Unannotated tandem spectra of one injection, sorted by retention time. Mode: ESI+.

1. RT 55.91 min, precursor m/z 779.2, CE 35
**VERY STRONG (50-100%)** 743.7
**STRONG (15-50%)** 719.5, 715.5, 503.6, 282.1, 281.1, 432.0, 611.3, 760.4, 610.4, 742.6, 604.7, 509.5, 591.0, 505.8, 594.4, 342.3, 475.5, 733.5, 497.7, 689.8
**MEDIUM (4-15%)** 430.9, 493.3, 694.0, 371.1, 505.1, 632.6, 649.4

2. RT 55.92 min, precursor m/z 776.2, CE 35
**VERY STRONG (50-100%)** 503.0, 740.7, 281.1, 429.0
**STRONG (15-50%)** 371.1, 445.0, 740.0, 355.2, 518.9, 341.1, 297.0, 267.1
**MEDIUM (4-15%)** 298.9, 388.8, 504.0, 613.6, 251.0, 265.1, 223.1, 325.1
**WEAK (0-4%)** 741.9, 724.7, 249.1, 429.8, 314.5, 269.1, 285.0

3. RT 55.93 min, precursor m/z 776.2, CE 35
**VERY STRONG (50-100%)** 741.5, 504.0, 614.6
**STRONG (15-50%)** 281.1, 742.1, 758.6, 502.8, 429.0, 282.1, 444.7, 430.0, 613.8, 740.4, 372.1, 759.7, 342.2, 446.2, 341.1, 355.0, 370.9
**MEDIUM (4-15%)** 717.6, 356.2, 731.5, 615.6, 519.9, 609.5, 716.8, 647.6

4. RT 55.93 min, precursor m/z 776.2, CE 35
**VERY STRONG (50-100%)** 742.8
**STRONG (15-50%)** 505.1, 741.7, 504.0, 521.4, 283.2, 371.1, 281.2, 759.5, 372.1, 719.6, 282.2, 341.2
**MEDIUM (4-15%)** 429.1, 502.9, 446.9, 445.1, 355.2, 614.5, 267.1, 417.2, 731.5, 497.5, 297.0, 689.8, 388.5, 671.5, 629.4

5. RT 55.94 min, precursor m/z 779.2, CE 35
**VERY STRONG (50-100%)** 743.7
**STRONG (15-50%)** 505.9, 760.6, 610.7, 281.2, 719.1, 283.1, 446.8, 743.0, 761.7, 430.3, 719.7, 371.0, 432.2, 693.4, 282.0, 430.9, 372.0, 504.8, 503.9, 267.1, 661.7, 591.8, 744.6, 649.4
**MEDIUM (4-15%)** 445.4, 519.9, 521.8

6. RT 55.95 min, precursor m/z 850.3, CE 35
**VERY STRONG (50-100%)** 355.0, 814.8, 503.0, 831.6
**STRONG (15-50%)** 813.9, 281.2, 445.0, 764.4, 832.6, 429.1, 576.6, 804.4, 267.2, 297.1, 705.8, 768.7
**MEDIUM (4-15%)** 660.2, 341.1, 519.0, 781.7, 685.6, 761.0, 371.1, 541.6, 686.8, 621.6, 798.7, 637.3

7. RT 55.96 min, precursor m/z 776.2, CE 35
**VERY STRONG (50-100%)** 740.7, 503.0, 281.1, 429.0, 371.0
**STRONG (15-50%)** 445.0, 355.2, 518.9, 740.0, 297.0, 267.1
**MEDIUM (4-15%)** 341.1, 741.7, 388.7, 298.9, 249.1, 251.2, 265.0, 358.7
**WEAK (0-4%)** 415.2, 504.2, 724.5, 282.2, 325.2, 613.5, 519.9, 430.1, 321.9

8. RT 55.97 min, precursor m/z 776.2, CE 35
**VERY STRONG (50-100%)** 741.9
**STRONG (15-50%)** 504.1, 281.2, 741.2, 614.7, 758.4, 372.1, 446.1, 502.9, 759.7, 713.5, 371.0, 445.1, 341.2, 282.2, 430.1, 613.9, 522.6
**MEDIUM (4-15%)** 718.7, 429.0, 716.7, 355.1, 615.6, 519.8, 732.7, 759.1, 730.1, 297.3

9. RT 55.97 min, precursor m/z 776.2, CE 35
**VERY STRONG (50-100%)** 742.9
**STRONG (15-50%)** 759.8, 719.6, 742.2, 505.0, 281.2, 283.2, 431.1, 718.9, 502.8
**MEDIUM (4-15%)** 445.2, 429.1, 615.6, 447.2, 269.0, 371.0, 446.4, 430.1, 281.9, 503.7, 610.5, 343.2, 645.4, 357.3, 647.4, 619.3, 355.0, 715.4

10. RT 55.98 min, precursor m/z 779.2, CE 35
**VERY STRONG (50-100%)** 743.6, 505.9, 719.6, 610.5
**STRONG (15-50%)** 715.5, 282.2, 760.6, 504.9, 733.7, 281.3, 267.1, 447.0, 679.0, 742.8, 732.9, 691.5, 761.7, 371.0, 717.6, 432.5, 649.4, 503.0, 439.3, 283.1, 372.2, 296.8, 430.0, 499.1

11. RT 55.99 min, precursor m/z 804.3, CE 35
**VERY STRONG (50-100%)** 745.6, 281.1, 503.1
**STRONG (15-50%)** 429.0, 371.1, 740.5, 341.1, 744.9, 445.0, 518.9, 355.3, 267.2
**MEDIUM (4-15%)** 533.6, 743.5, 673.7, 559.3, 785.6, 718.4, 298.3, 621.6, 729.8, 629.7, 561.7, 358.6, 741.5, 698.7, 659.5, 357.3

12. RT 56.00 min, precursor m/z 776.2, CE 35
**VERY STRONG (50-100%)** 740.6, 502.9, 281.1, 429.0, 371.0
**STRONG (15-50%)** 445.1, 355.1, 518.9, 739.8, 267.1, 341.2, 297.1
**MEDIUM (4-15%)** 298.8, 388.7, 265.0, 251.1, 325.1
**WEAK (0-4%)** 741.6, 249.1, 358.8, 285.0, 223.2, 613.6, 415.2, 504.0, 724.7

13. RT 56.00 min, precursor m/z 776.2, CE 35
**VERY STRONG (50-100%)** 741.8, 614.6, 504.0
**STRONG (15-50%)** 759.5, 503.1, 740.9, 281.2, 496.9, 372.2, 758.6, 282.0, 678.5, 429.3, 430.3, 445.3, 371.1, 692.4, 716.6, 576.1, 703.6, 615.6, 555.4
**MEDIUM (4-15%)** 713.0, 717.6, 446.1, 605.0, 520.4, 691.5

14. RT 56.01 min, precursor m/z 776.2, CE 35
**VERY STRONG (50-100%)** 742.4
**STRONG (15-50%)** 505.3, 504.4, 281.1, 283.2, 719.0, 719.7, 431.1, 720.6, 741.1, 717.8, 521.0, 503.2, 373.2, 445.2, 372.4, 298.9, 355.2, 267.1
**MEDIUM (4-15%)** 357.3, 759.6, 282.1, 734.6, 447.2, 249.1, 518.8, 675.0, 325.0

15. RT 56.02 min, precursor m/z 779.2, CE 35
**VERY STRONG (50-100%)** 743.6
**STRONG (15-50%)** 281.2, 719.3, 647.6, 447.3, 506.1, 503.6, 373.2, 283.3, 720.7, 521.1, 661.6, 610.4, 431.1, 504.9, 751.9
**MEDIUM (4-15%)** 761.8, 432.0, 715.6, 696.0, 284.2, 483.3, 697.4, 760.6, 691.4, 267.0, 301.2, 445.9

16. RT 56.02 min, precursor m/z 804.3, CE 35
**VERY STRONG (50-100%)** 745.5, 740.6, 502.9, 281.2
**STRONG (15-50%)** 355.1, 371.2, 429.1, 785.4, 444.9, 621.5, 533.6, 744.8, 341.1, 518.9
**MEDIUM (4-15%)** 743.7, 786.5, 388.9, 267.1, 631.4, 629.4, 297.2, 715.7, 615.4, 741.6, 701.3, 251.1, 673.5, 757.5

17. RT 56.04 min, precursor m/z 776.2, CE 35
**VERY STRONG (50-100%)** 740.6, 502.9, 281.1, 429.1
**STRONG (15-50%)** 371.0, 445.0, 355.1, 518.9
**MEDIUM (4-15%)** 341.1, 267.1, 297.0, 739.7, 298.9, 388.7, 249.1, 265.2, 251.2
**WEAK (0-4%)** 741.5, 325.1, 358.8, 724.6, 415.1, 285.0, 613.6, 504.0

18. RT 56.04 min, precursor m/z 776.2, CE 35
**VERY STRONG (50-100%)** 741.7
**STRONG (15-50%)** 759.8, 504.0, 371.0, 614.6, 281.1, 355.1, 758.5, 282.2, 429.2, 740.8, 430.2, 342.2, 493.4, 613.6, 521.3, 446.1, 703.1, 608.2, 535.2, 519.5, 341.1, 267.1, 689.3, 731.6, 520.2, 717.1
**MEDIUM (4-15%)** 713.3

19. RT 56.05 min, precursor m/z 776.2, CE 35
**VERY STRONG (50-100%)** 742.5
**STRONG (15-50%)** 759.5, 504.7, 281.2, 502.9, 719.5, 431.1
**MEDIUM (4-15%)** 430.1, 745.7, 610.5, 734.7, 283.3, 299.1, 531.7, 542.0, 503.8, 520.2, 371.1, 615.4, 717.6, 677.4, 282.2, 521.1, 373.0, 505.4, 244.2, 355.3, 485.4

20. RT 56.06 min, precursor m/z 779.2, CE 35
**VERY STRONG (50-100%)** 743.8, 719.5, 761.6
**STRONG (15-50%)** 743.2, 506.2, 504.9, 431.1, 760.8, 389.5, 733.6, 521.7, 281.3, 715.4, 610.6, 357.0, 445.3, 373.4, 430.2, 503.9, 407.7, 432.1, 283.4, 282.4, 666.6, 268.1, 720.7, 447.4, 573.8

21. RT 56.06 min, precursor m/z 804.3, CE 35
**VERY STRONG (50-100%)** 745.3
**STRONG (15-50%)** 502.9, 281.2, 445.1, 371.0, 740.6, 355.2, 785.6, 429.1
**MEDIUM (4-15%)** 621.5, 743.7, 341.0, 759.7, 296.9, 519.0, 473.4, 740.0, 607.8, 617.1, 511.6, 741.6, 786.5, 251.3, 642.6, 619.1, 630.1, 729.6, 325.1

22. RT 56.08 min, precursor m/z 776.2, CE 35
**VERY STRONG (50-100%)** 740.7, 502.9, 281.2
**STRONG (15-50%)** 429.1, 371.0, 445.1, 355.2, 739.9, 519.0
**MEDIUM (4-15%)** 297.0, 341.1, 267.2, 298.8, 388.6, 265.1, 741.6, 518.4, 249.1
**WEAK (0-4%)** 358.7, 504.1, 251.2, 325.1, 724.8, 415.1, 282.2

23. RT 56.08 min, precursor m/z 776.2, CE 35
**VERY STRONG (50-100%)** 741.5
**STRONG (15-50%)** 759.5, 504.1, 614.6, 282.1, 503.1, 281.1, 731.1, 430.1, 372.0, 428.8
**MEDIUM (4-15%)** 371.2, 758.4, 446.1, 689.7, 494.6, 519.7, 521.3, 356.1, 691.6, 251.0, 587.9, 713.6, 517.7, 444.9, 507.2, 716.8, 647.4

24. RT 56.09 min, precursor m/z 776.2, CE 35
**VERY STRONG (50-100%)** 742.8, 505.1
**STRONG (15-50%)** 742.2, 733.5, 429.0, 356.9, 504.0, 502.9, 281.2, 759.7, 521.3, 446.2, 431.1, 718.9, 371.0, 717.6, 283.1
**MEDIUM (4-15%)** 282.1, 430.0, 760.8, 373.2, 445.1, 355.2, 299.2, 341.1, 615.7, 610.5, 520.2

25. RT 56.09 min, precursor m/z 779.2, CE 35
**VERY STRONG (50-100%)** 743.8
**STRONG (15-50%)** 505.8, 719.7, 742.9, 283.2, 355.1, 281.2, 610.5, 504.2, 718.9, 761.8, 494.2, 704.6, 373.4, 445.1, 715.4, 591.6, 616.7, 595.5
**MEDIUM (4-15%)** 650.5, 506.5, 733.7, 547.5, 411.0, 662.5, 358.2, 431.2, 371.5

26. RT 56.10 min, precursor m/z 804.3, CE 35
**VERY STRONG (50-100%)** 745.4, 281.1
**STRONG (15-50%)** 428.9, 502.8, 740.7, 371.1, 785.5, 445.1, 355.1, 744.7, 518.9, 341.0, 325.2, 621.6
**MEDIUM (4-15%)** 265.1, 786.5, 759.8, 743.8, 716.4, 533.5, 497.0, 297.1, 757.8, 251.1, 583.6, 718.8, 511.7, 423.4

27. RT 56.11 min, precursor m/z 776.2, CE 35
**VERY STRONG (50-100%)** 740.7, 502.9, 281.1, 429.0, 371.0
**STRONG (15-50%)** 445.0, 355.1, 740.0, 519.0, 297.0
**MEDIUM (4-15%)** 341.2, 267.1, 298.9, 389.0, 265.1, 249.1, 741.8, 251.0, 325.1
**WEAK (0-4%)** 518.4, 285.1, 504.0, 415.1, 358.9, 298.3, 388.3, 430.1

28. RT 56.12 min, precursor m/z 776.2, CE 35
**VERY STRONG (50-100%)** 741.5
**STRONG (15-50%)** 503.0, 281.3, 504.1, 430.2, 446.0, 758.9, 371.1, 429.2, 614.6, 282.2
**MEDIUM (4-15%)** 520.2, 372.1, 444.9, 759.8, 356.2, 518.9, 703.5, 355.3, 405.3, 691.3, 297.7, 719.6, 647.5, 718.5, 341.2, 531.9, 612.5

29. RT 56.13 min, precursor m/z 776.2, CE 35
**VERY STRONG (50-100%)** 742.8, 742.1, 759.6
**STRONG (15-50%)** 504.9, 281.3, 703.5, 719.3, 447.1, 521.1, 373.1, 429.0, 503.0, 444.9, 357.1, 283.1
**MEDIUM (4-15%)** 760.7, 717.6, 267.2, 503.8, 325.3, 431.1, 341.1, 647.5, 693.1, 298.5, 297.2, 726.4, 645.6

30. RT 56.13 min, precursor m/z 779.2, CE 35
**VERY STRONG (50-100%)** 743.9, 505.6, 281.1
**STRONG (15-50%)** 743.2, 719.4, 761.6, 504.1, 693.6, 372.5, 523.5, 371.5, 733.5, 283.0, 464.9, 506.3, 610.5, 391.3, 715.2, 691.7, 430.3, 704.7
**MEDIUM (4-15%)** 589.4, 607.6, 299.3, 297.5, 447.9, 700.7, 595.8

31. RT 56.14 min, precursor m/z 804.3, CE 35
**VERY STRONG (50-100%)** 745.7, 503.1, 281.3, 429.1, 745.1, 740.5
**STRONG (15-50%)** 743.7, 355.2, 445.1, 785.6, 621.7, 739.9, 786.5, 267.1, 371.0, 741.6, 663.6, 297.2, 630.8, 713.6, 341.2
**MEDIUM (4-15%)** 719.8, 475.4, 427.5, 388.9, 729.7, 645.1, 533.6

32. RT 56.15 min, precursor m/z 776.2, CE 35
**VERY STRONG (50-100%)** 740.7, 502.9, 281.2, 429.1
**STRONG (15-50%)** 371.0, 445.1, 355.1, 518.9, 341.1
**MEDIUM (4-15%)** 297.0, 267.1, 739.9, 298.7, 388.7, 502.3, 325.1, 249.1
**WEAK (0-4%)** 358.8, 265.2, 724.5, 251.0, 415.2, 741.6, 285.0

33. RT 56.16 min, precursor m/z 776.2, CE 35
**VERY STRONG (50-100%)** 741.6
**STRONG (15-50%)** 503.9, 281.2, 759.4, 372.0, 282.1, 430.2, 740.7, 520.1
**MEDIUM (4-15%)** 355.1, 356.1, 518.9, 614.0, 502.7, 429.0, 614.6, 635.5, 718.5, 446.1, 415.8, 341.2, 466.7, 491.3, 576.4, 351.6, 600.8, 517.7, 717.7

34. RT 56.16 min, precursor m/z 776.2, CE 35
**VERY STRONG (50-100%)** 742.8
**STRONG (15-50%)** 505.0, 281.2, 742.0, 431.1, 504.3, 503.2, 447.1, 371.2, 267.2, 719.5, 283.1
**MEDIUM (4-15%)** 759.7, 373.0, 372.1, 445.0, 355.3, 717.6, 446.0, 282.3, 357.2, 590.4, 733.8, 343.2, 297.1, 731.8, 360.3, 731.1

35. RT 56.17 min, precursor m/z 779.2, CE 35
**VERY STRONG (50-100%)** 743.6, 761.7, 760.7
**STRONG (15-50%)** 733.6, 591.4, 744.2, 719.5, 715.4, 283.2, 372.1, 506.0, 718.6, 505.2, 759.4, 720.8, 282.1, 249.2, 281.1, 742.8, 681.6, 419.6, 667.3, 604.7, 357.4, 447.4, 503.9, 372.9, 649.0

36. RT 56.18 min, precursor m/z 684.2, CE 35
**VERY STRONG (50-100%)** 429.0
**STRONG (15-50%)** 341.2, 355.1
**MEDIUM (4-15%)** 665.6, 358.6, 325.1
**WEAK (0-4%)** 267.1, 281.1, 445.0, 666.7, 221.2

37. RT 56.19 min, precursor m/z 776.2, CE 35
**VERY STRONG (50-100%)** 740.6, 502.9
**STRONG (15-50%)** 281.2, 429.0, 371.0, 445.0, 355.1, 519.0
**MEDIUM (4-15%)** 297.1, 267.1, 341.2, 388.8, 298.8, 739.6, 265.2
**WEAK (0-4%)** 724.4, 249.2, 251.1, 358.9, 518.4, 325.2, 503.9, 223.0, 741.8, 268.9

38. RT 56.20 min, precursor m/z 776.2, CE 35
**VERY STRONG (50-100%)** 741.6
**STRONG (15-50%)** 281.2, 503.9, 758.7, 446.0, 282.3, 502.8, 614.6, 519.7, 430.2, 372.1, 429.2, 445.2
**MEDIUM (4-15%)** 759.6, 267.1, 740.4, 355.1, 716.7, 496.3, 603.3, 576.6, 717.5, 471.8, 703.7, 493.6, 298.5, 718.7, 690.4

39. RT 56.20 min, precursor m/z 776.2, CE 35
**VERY STRONG (50-100%)** 742.7
**STRONG (15-50%)** 759.6, 281.2, 504.4, 741.9, 283.1, 505.1, 373.1
**MEDIUM (4-15%)** 746.1, 447.2, 719.3, 717.4, 503.2, 444.8, 431.2, 355.2, 502.4, 371.2, 603.7, 495.5, 610.4, 357.2, 520.1, 691.4, 460.5, 455.6, 559.6, 429.2

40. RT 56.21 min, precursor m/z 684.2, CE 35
**VERY STRONG (50-100%)** 429.0
**STRONG (15-50%)** 341.1, 355.1
**MEDIUM (4-15%)** 665.6, 358.8, 325.2, 267.1
**WEAK (0-4%)** 281.2, 667.2, 445.1, 251.1, 358.1

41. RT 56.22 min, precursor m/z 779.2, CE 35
**VERY STRONG (50-100%)** 743.6, 719.7, 733.1, 760.6
**STRONG (15-50%)** 503.8, 432.1, 761.6, 693.5, 610.4, 504.9, 343.2, 591.6, 697.7, 721.4, 283.2, 430.1, 747.3, 491.6, 297.4, 405.4, 249.2, 705.3, 372.3, 649.6, 505.8, 715.4, 539.2, 689.5

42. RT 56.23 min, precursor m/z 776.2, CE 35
**VERY STRONG (50-100%)** 740.6, 502.9, 281.2, 429.1
**STRONG (15-50%)** 371.0, 445.0, 355.1, 518.8, 740.0, 341.1, 297.1
**MEDIUM (4-15%)** 267.1, 298.8, 388.7, 265.1, 613.5, 249.1, 251.1
**WEAK (0-4%)** 724.7, 285.0, 325.2, 757.4, 359.0, 223.1, 415.2, 741.8

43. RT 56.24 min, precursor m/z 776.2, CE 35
**VERY STRONG (50-100%)** 741.8, 504.0, 372.0
**STRONG (15-50%)** 759.6, 281.1, 614.8, 718.0, 740.8, 430.2, 503.1, 713.3, 758.7, 445.0, 613.8, 687.3, 282.1, 395.4, 377.4, 663.1, 629.3, 428.6, 522.5, 520.1, 370.9, 574.6
**MEDIUM (4-15%)** 521.1, 580.7, 516.8

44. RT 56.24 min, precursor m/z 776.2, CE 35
**VERY STRONG (50-100%)** 759.6, 742.7
**STRONG (15-50%)** 717.5, 281.2, 283.2, 719.5, 372.8, 503.8, 741.9, 760.7, 561.3, 726.4, 380.5, 445.1, 521.2, 714.5, 571.8
**MEDIUM (4-15%)** 505.0, 659.4, 647.4, 718.6, 520.1, 575.5, 423.6, 431.2, 689.5, 405.5, 755.9

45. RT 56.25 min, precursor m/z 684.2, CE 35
**VERY STRONG (50-100%)** 429.0
**STRONG (15-50%)** 341.2, 355.2
**MEDIUM (4-15%)** 665.6, 358.8, 325.1
**WEAK (0-4%)** 281.1, 267.1, 251.1, 221.2, 667.1, 445.0, 358.1

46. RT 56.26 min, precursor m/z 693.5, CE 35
**VERY STRONG (50-100%)** 675.6, 674.6
**STRONG (15-50%)** 595.5, 363.3, 593.5, 437.1, 619.4, 505.3, 629.2, 353.4, 647.3, 605.4, 611.4, 590.5, 657.4
**MEDIUM (4-15%)** 453.4, 563.1, 391.4, 585.8, 616.5, 547.8, 477.0, 409.7, 561.4, 608.6, 329.4, 452.5, 635.6

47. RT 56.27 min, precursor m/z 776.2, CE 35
**VERY STRONG (50-100%)** 740.6, 503.0, 281.2, 429.2
**STRONG (15-50%)** 371.1, 445.0, 355.0, 519.1, 341.1
**MEDIUM (4-15%)** 267.2, 297.1, 739.7, 502.3, 388.7, 613.6, 518.5, 299.0, 757.5, 249.0, 251.1, 265.1, 614.6, 756.6, 758.6
**WEAK (0-4%)** 741.5, 724.4, 325.2, 713.6

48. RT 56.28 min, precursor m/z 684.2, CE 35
**VERY STRONG (50-100%)** 429.0
**STRONG (15-50%)** 341.1, 355.2
**MEDIUM (4-15%)** 665.6, 358.9, 325.2
**WEAK (0-4%)** 267.2, 281.1, 358.2, 221.2, 251.1, 445.0

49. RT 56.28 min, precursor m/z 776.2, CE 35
**VERY STRONG (50-100%)** 741.6, 503.9, 759.6
**STRONG (15-50%)** 717.6, 503.2, 614.4, 520.0, 281.1, 341.2, 619.4, 730.7
**MEDIUM (4-15%)** 602.5, 687.7, 713.4, 521.5, 323.2, 533.6, 429.1, 343.6, 733.1, 576.8, 445.5, 355.5, 465.7, 692.4, 430.0, 266.9, 523.4

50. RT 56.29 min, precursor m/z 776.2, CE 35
**VERY STRONG (50-100%)** 742.8, 759.7
**STRONG (15-50%)** 719.6, 505.2, 718.8, 741.7, 615.8, 371.0, 521.0, 465.4, 282.2, 733.6, 430.1, 353.1, 720.7, 581.7, 714.9, 631.5, 580.9, 679.5, 452.7, 519.1, 281.2, 661.3, 481.1
**MEDIUM (4-15%)** 703.2, 373.2, 746.7

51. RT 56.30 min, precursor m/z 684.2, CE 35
**VERY STRONG (50-100%)** 429.1, 430.1
**STRONG (15-50%)** 341.1, 342.2
**MEDIUM (4-15%)** 355.1, 356.1, 358.7, 666.6, 267.0
**WEAK (0-4%)** 281.2, 325.1, 359.8, 445.1, 251.1, 326.2, 269.1, 667.5

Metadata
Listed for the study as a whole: Medicago truncatula, blank sample
Acquired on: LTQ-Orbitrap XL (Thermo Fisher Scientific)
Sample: cultivar: Jemalong A17; organism: Medicago truncatula; treatment: Unlabeled
Study: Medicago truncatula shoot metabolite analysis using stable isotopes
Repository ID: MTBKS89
